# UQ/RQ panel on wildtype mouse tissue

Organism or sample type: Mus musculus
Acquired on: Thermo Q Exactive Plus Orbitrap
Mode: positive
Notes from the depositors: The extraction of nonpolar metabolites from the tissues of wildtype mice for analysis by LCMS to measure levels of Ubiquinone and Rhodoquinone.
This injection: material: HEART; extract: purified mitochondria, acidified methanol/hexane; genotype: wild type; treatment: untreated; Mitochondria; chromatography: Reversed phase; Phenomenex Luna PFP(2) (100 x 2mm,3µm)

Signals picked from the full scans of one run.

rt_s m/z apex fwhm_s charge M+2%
25 828.299 1.4e5 5 1 -
25 684.258 1.0e6 5 - -
25 671.201 5.3e5 2 1 11
25 689.211 3.6e5 5 1 -
25 686.274 8.1e4 1 - -
25 666.246 1.1e6 5 1 8
25 698.273 3.8e5 5 - -
25 650.394 8.0e4 3 - -
25 901.211 6.5e4 1 1 36
26 761.150 7.9e4 2 - -
26 851.265 6.8e4 5 - -
26 869.274 6.3e4 2 1 -
26 769.192 2.2e5 2 1 11
26 871.252 9.4e4 3 1 45
26 853.243 6.1e4 3 - -
26 628.387 6.0e4 3 2 -
26 739.158 5.0e5 2 1 15
26 723.195 3.4e5 2 1 11
26 729.209 1.2e5 3 - -
26 759.156 1.1e5 2 - -
26 694.420 6.5e4 3 2 -
26 738.147 6.3e4 3 - -
26 707.221 4.8e5 3 1 -
26 709.199 4.3e5 3 1 -
26 785.238 8.6e4 2 1 -
26 793.245 8.0e4 3 - -
26 672.409 7.7e4 3 2 -
26 846.308 2.7e5 5 - -
26 753.174 8.8e4 3 1 19
26 864.320 2.8e5 4 1 -
26 614.180 1.7e5 3 2 -
26 699.272 1.2e5 5 - -
26 630.229 7.0e4 3 - -
26 792.258 6.7e4 2 - -
26 695.709 5.9e4 4 - -
26 883.262 2.4e5 3 2 -
26 704.714 2.3e5 3 1 -
26 875.270 2.2e5 3 2 -
26 605.177 1.1e5 3 2 -
26 613.164 1.1e5 4 2 -
26 696.225 1.0e5 4 2 -
26 860.326 8.2e4 5 1 -
26 612.183 7.4e4 4 - -
26 606.369 6.3e4 3 1 -
26 784.224 6.2e4 3 2 -
27 711.213 2.1e5 4 - -
27 622.168 1.3e5 3 2 -
27 705.199 1.3e5 2 - -
27 847.312 1.2e5 4 1 -
27 621.188 9.1e4 4 2 -
27 866.277 6.3e4 2 - -
27 891.267 6.3e4 4 - -
27 776.242 5.9e4 3 - -
27 702.267 2.6e6 4 1 -
27 685.254 4.3e5 5 1 -
27 712.200 4.8e5 4 2 -
27 878.337 1.6e5 4 1 -
27 882.276 8.5e4 3 2 -
27 650.207 8.0e4 4 - -
27 884.754 1.0e5 3 2 -
27 629.177 8.2e4 4 2 -
27 874.257 7.2e4 4 - -
28 786.601 7.3e5 3 1 -
28 812.634 1.7e5 3 - -
28 813.698 1.3e5 3 - -
28 844.687 1.1e5 3 1 -
28 764.505 8.0e4 4 - -
28 676.266 7.4e4 3 1 -
28 746.576 6.1e4 4 1 -
28 834.601 2.2e6 3 1 15
28 806.569 1.3e6 3 1 27
28 788.623 8.5e5 3 1 -
28 900.742 6.2e5 2 1 21
28 760.583 6.2e5 3 1 -
28 758.570 6.1e5 3 1 -
28 815.701 5.5e5 3 1 -
28 782.571 4.8e5 3 1 -
28 762.602 3.7e5 3 1 -
28 734.570 3.7e5 3 1 12
28 810.598 3.6e5 3 1 -
28 784.588 2.9e5 3 1 -
28 703.575 2.2e5 4 1 21
28 926.758 2.2e5 3 1 -
28 928.770 1.5e5 2 1 17
28 874.736 1.5e5 3 - -
28 832.592 1.3e5 3 1 -
28 814.673 1.1e5 3 - -
28 817.685 9.1e4 3 - -
28 886.760 9.1e4 3 1 34
28 952.772 7.3e4 2 1 -
28 870.699 6.9e4 3 1 -
28 750.540 6.5e4 3 1 -
28 778.540 6.4e4 3 1 -
28 954.785 6.1e4 3 1 -
29 792.554 4.3e6 3 1 14
29 651.534 2.6e5 2 1 13
29 649.206 2.6e5 4 - -
29 768.555 1.5e5 4 1 17
29 718.304 7.3e4 2 - -
29 716.283 9.5e5 3 1 -
29 730.303 1.9e5 2 1 10
29 658.257 1.5e5 2 1 10
29 719.204 1.9e5 4 2 -
29 608.389 1.0e5 2 1 -
29 890.268 9.6e4 4 - -
29 652.412 7.6e4 1 1 -
29 735.256 2.7e5 3 - -
29 695.214 1.3e5 4 - -
29 711.719 9.9e4 4 - -
29 703.702 7.8e4 4 - -
29 668.148 7.4e4 1 1 37
29 600.231 9.9e5 1 1 24
29 721.242 1.5e5 4 - -
29 708.228 7.7e4 1 - -
29 762.289 7.2e4 1 - -
29 837.536 7.0e4 1 - -
30 855.229 6.3e5 1 1 -
30 676.185 5.6e5 1 - -
30 839.256 5.4e5 1 1 -
30 660.214 4.1e5 1 - -
30 644.248 3.3e5 1 1 17
30 622.268 1.1e5 1 - -
30 775.267 7.1e4 1 - -
30 617.220 5.1e6 1 1 10
30 677.203 1.5e6 1 1 19
30 779.275 4.6e5 1 1 19
30 765.258 3.1e5 1 1 -
30 725.257 1.4e5 1 - -
30 657.236 1.2e5 1 - -
30 633.188 1.2e5 1 - -
30 681.223 1.1e5 5 - -
30 693.177 3.3e6 1 1 24
30 603.205 2.6e6 1 1 13
30 661.238 2.2e6 1 1 -
30 720.295 1.4e6 1 1 21
30 801.309 1.4e6 1 1 18
30 823.291 4.9e5 1 1 35
30 691.180 2.2e5 1 1 -
30 658.233 2.0e5 1 1 -
30 747.247 1.8e5 1 - -
30 882.351 1.4e5 1 - -
30 636.224 1.3e5 1 - -
30 963.361 1.1e5 1 - -
30 757.268 1.1e5 1 - -
30 760.306 9.6e4 1 - -
30 899.336 1.5e6 1 1 25
30 663.226 4.7e5 1 - -
30 841.300 3.3e5 1 1 -
30 755.250 3.3e5 3 1 -
30 958.392 3.0e5 1 1 -
30 931.270 2.5e5 1 1 -
30 696.755 2.3e5 1 1 -
30 674.244 2.0e5 1 2 -
30 683.225 1.6e5 1 - -
30 725.785 1.3e5 1 - -
30 629.213 1.2e5 1 1 -
30 896.333 1.2e5 1 - -
30 606.736 1.2e5 1 - -
30 818.314 1.1e5 1 2 -
30 752.233 1.0e5 1 - -
30 688.270 8.8e4 1 2 -
30 658.729 7.4e4 1 - -
30 777.783 6.6e4 1 2 -
30 737.284 1.5e7 2 1 20
30 639.257 1.2e7 1 1 15
30 615.228 1.3e6 2 2 -
30 815.304 4.7e5 1 1 -
30 855.328 3.0e5 2 - -
30 696.267 2.5e5 1 1 -
30 667.239 2.3e5 2 2 -
30 934.359 1.5e5 1 1 -
30 737.558 1.0e5 2 - -
30 934.849 9.9e4 1 2 -
30 807.324 9.7e4 1 - -
30 737.067 8.6e4 2 - -
30 975.383 6.0e6 2 1 30
30 877.355 3.4e6 1 1 24
30 843.281 5.0e5 2 1 -
30 991.354 2.4e5 2 - -
30 698.317 1.9e5 2 - -
30 848.342 1.7e5 1 2 -
30 736.776 1.3e5 2 - -
30 819.823 1.1e5 1 2 -
30 737.011 1.1e5 2 - -
30 704.241 1.1e5 1 2 -
30 919.318 1.0e5 2 - -
30 929.361 8.1e4 1 - -
30 612.269 7.6e4 2 1 -
30 993.350 7.1e4 2 1 -
30 639.035 6.8e4 1 - -
30 937.385 6.5e4 1 - -
30 990.372 6.2e4 1 - -
30 735.276 9.7e5 2 1 -
30 819.317 2.9e5 1 1 17
30 967.388 2.5e5 1 2 -
30 938.373 2.1e5 1 2 -
30 796.329 1.7e5 1 2 -
30 996.403 1.4e5 1 2 -
30 936.413 1.2e5 1 - -
30 926.368 1.1e5 1 1 54
